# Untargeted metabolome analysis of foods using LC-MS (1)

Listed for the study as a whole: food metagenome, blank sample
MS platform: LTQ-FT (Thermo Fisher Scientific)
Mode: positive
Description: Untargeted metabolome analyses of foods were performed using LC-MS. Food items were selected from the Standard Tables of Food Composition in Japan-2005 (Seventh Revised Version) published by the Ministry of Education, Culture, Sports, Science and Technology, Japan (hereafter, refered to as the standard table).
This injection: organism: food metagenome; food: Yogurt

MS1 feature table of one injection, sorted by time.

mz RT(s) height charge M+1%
890.444 2338 1.6e5 1 45
912.469 2338 1.3e5 1 34
738.381 2340 2.7e5 1 34
739.133 2340 2.0e5 - -
955.977 2340 1.4e5 2 98
878.451 2340 8.7e4 1 31
984.173 2340 6.6e4 3 133
1008.888 2342 1.6e5 3 200
661.332 2342 8.2e4 - -
540.609 2342 7.4e4 3 95
684.395 2344 1.6e5 1 30
826.352 2347 1.0e5 1 35
959.490 2347 9.4e4 1 39
626.378 2347 8.5e4 2 52
816.657 2347 7.9e4 1 54
480.248 2347 6.0e4 2 36
817.158 2349 1.3e5 1 6
816.907 2349 1.3e5 2 61
417.920 2349 1.2e5 3 85
1340.905 2349 9.3e4 2 94
1073.125 2349 7.7e4 - -
1028.735 2349 6.4e4 - -
1072.725 2349 6.2e4 1 30
1028.484 2349 6.1e4 2 85
632.314 2350 2.7e5 1 25
602.315 2350 2.1e5 1 26
789.122 2350 1.7e5 3 130
1073.325 2350 7.5e4 - -
1340.655 2350 6.2e4 2 161
1072.924 2352 7.4e4 - -
692.843 2356 1.2e5 2 60
910.453 2358 2.8e5 1 5
910.202 2358 2.8e5 2 66
739.406 2358 2.2e5 2 46
739.656 2358 2.0e5 1 8
909.952 2358 1.2e5 1 77
739.155 2358 1.1e5 1 49
648.357 2359 2.2e5 1 24
998.519 2363 9.3e4 1 50
489.248 2364 1.9e5 2 34
499.762 2364 1.0e5 2 46
1047.117 2366 6.8e4 1 28
929.503 2366 6.6e4 3 151
697.353 2368 2.0e5 2 64
865.517 2368 1.9e5 1 45
520.293 2368 1.1e5 2 60
1047.318 2368 8.0e4 - -
465.578 2368 7.4e4 - -
633.362 2368 7.3e4 1 26
1047.515 2368 6.0e4 - -
1039.584 2369 1.5e5 1 52
482.938 2369 1.0e5 3 93
870.433 2369 1.0e5 2 63
870.684 2369 1.0e5 - -
1308.396 2369 7.0e4 2 139
1309.147 2371 6.6e4 - -
482.939 2373 1.3e5 3 74
1308.646 2373 1.1e5 - -
1086.271 2376 1.0e5 - -
1086.019 2376 8.5e4 2 112
848.424 2378 1.9e5 1 63
1147.290 2378 8.9e4 1 9
1147.038 2378 7.6e4 2 87
976.216 2380 1.7e5 - -
975.213 2380 1.6e5 - -
1005.515 2380 8.1e4 1 45
925.539 2385 6.7e4 1 43
758.036 2385 6.2e4 - -
659.341 2387 6.8e4 1 25
986.216 2389 7.3e4 1 6
598.778 2389 7.1e4 2 52
985.966 2389 6.9e4 2 67
812.408 2391 2.2e5 1 38
789.436 2393 1.6e5 2 51
789.687 2393 1.5e5 1 6
813.424 2393 1.3e5 2 94
789.186 2394 7.3e4 1 79
628.273 2396 1.4e5 2 56
785.688 2398 7.0e4 - -
838.417 2399 1.6e5 1 20
665.662 2401 2.7e5 3 107
733.876 2403 2.0e5 2 70
838.083 2405 1.5e5 1 54
838.751 2406 1.3e5 - -
668.256 2406 8.1e4 2 59
643.011 2410 2.7e5 3 101
985.966 2410 7.3e4 1 17
948.454 2412 7.9e4 2 100
790.902 2414 2.1e5 2 55
790.652 2415 1.3e5 2 137
877.956 2418 1.2e5 1 18
1308.648 2418 7.8e4 1 35
1047.317 2418 6.2e4 - -
868.967 2421 6.1e4 - -
620.791 2425 7.1e4 2 53
796.860 2426 1.2e5 2 84
786.346 2430 8.2e4 1 33
616.836 2434 7.2e4 2 61
752.370 2436 3.1e5 3 134
433.266 2439 1.1e5 1 22
784.885 2442 1.3e5 2 84
771.373 2442 9.7e4 2 86
601.662 2442 8.0e4 3 109
791.466 2442 7.0e4 2 77
394.234 2442 6.5e4 1 25
486.269 2446 1.8e5 - -
831.964 2447 2.8e5 2 62
832.214 2447 2.7e5 1 5
798.775 2447 2.1e5 3 143
529.791 2447 1.5e5 2 52
831.714 2447 1.2e5 1 72
1058.578 2447 1.1e5 1 45
567.800 2451 2.1e5 2 54
512.226 2451 6.2e4 2 51
1007.486 2451 6.1e4 1 42
958.218 2453 1.2e5 2 183
970.031 2453 1.2e5 1 22
958.468 2454 2.0e5 2 65
979.877 2459 1.8e5 3 175
821.920 2459 8.5e4 2 104
938.477 2461 2.4e5 2 75
938.727 2461 2.2e5 1 6
938.225 2461 1.1e5 1 80
1015.149 2461 6.6e4 - -
522.610 2463 1.6e5 3 88
964.821 2463 6.6e4 - -
681.386 2464 2.3e5 2 95
396.225 2464 1.8e5 2 38
682.138 2464 1.3e5 - -
503.778 2464 1.1e5 - -
671.034 2464 1.0e5 3 109
783.352 2464 8.4e4 2 86
503.527 2464 8.0e4 2 89
690.499 2464 6.7e4 - -
613.780 2464 6.3e4 - -
542.576 2464 6.2e4 3 84
767.680 2466 2.6e5 2 53
767.930 2466 2.5e5 - -
767.429 2466 1.1e5 1 49
908.180 2466 1.0e5 3 140
885.439 2466 9.4e4 1 57
549.789 2469 1.1e5 2 62
1098.575 2469 8.2e4 1 53
713.906 2475 8.0e4 2 55
714.157 2475 7.0e4 - -
680.707 2476 3.2e5 3 130
760.401 2476 2.2e5 1 28
880.906 2480 1.5e5 2 103
733.888 2480 1.2e5 2 48
715.401 2481 1.0e5 1 25
855.132 2483 2.4e5 3 185
729.351 2483 1.4e5 2 85
1046.584 2487 1.3e5 3 196
1079.614 2490 2.2e5 1 49
878.261 2494 8.9e4 1 16
867.272 2494 8.1e4 - -
817.957 2496 3.0e5 - -
817.707 2496 2.9e5 2 64
817.457 2496 1.3e5 1 67
816.916 2496 9.4e4 2 99
878.463 2496 9.1e4 - -
899.965 2497 1.5e5 2 96
867.071 2497 1.2e5 - -
866.671 2497 8.8e4 1 22
940.447 2497 7.8e4 - -
1175.558 2499 2.8e5 1 16
1175.307 2499 2.0e5 2 128
1176.059 2499 1.3e5 - -
866.872 2499 1.3e5 1 12
940.648 2499 8.9e4 - -
1175.059 2499 8.3e4 - -
940.848 2499 6.2e4 - -
707.235 2501 1.7e5 - -
707.068 2501 1.1e5 3 127
707.568 2501 7.9e4 - -
848.682 2501 6.7e4 - -
848.481 2501 6.7e4 - -
876.470 2507 1.1e5 1 44
483.970 2507 6.2e4 - -
786.609 2509 9.2e4 - -
546.775 2509 8.2e4 2 53
786.408 2509 7.3e4 - -
797.393 2509 6.8e4 - -
1309.679 2509 6.5e4 3 283
982.957 2510 2.7e5 1 7
961.252 2510 9.1e4 - -
786.809 2510 7.5e4 - -
961.002 2512 7.7e4 2 113
864.457 2515 6.5e4 3 100
898.937 2520 8.2e4 2 103
496.284 2524 1.1e5 2 52
736.864 2524 8.1e4 - -
1090.601 2524 6.7e4 1 57
378.219 2525 2.9e5 2 34
964.794 2525 1.5e5 - -
755.935 2525 6.7e4 - -
963.791 2527 1.9e5 3 152
964.089 2527 8.7e4 3 88
827.879 2527 8.3e4 - -
978.502 2530 8.3e4 2 70
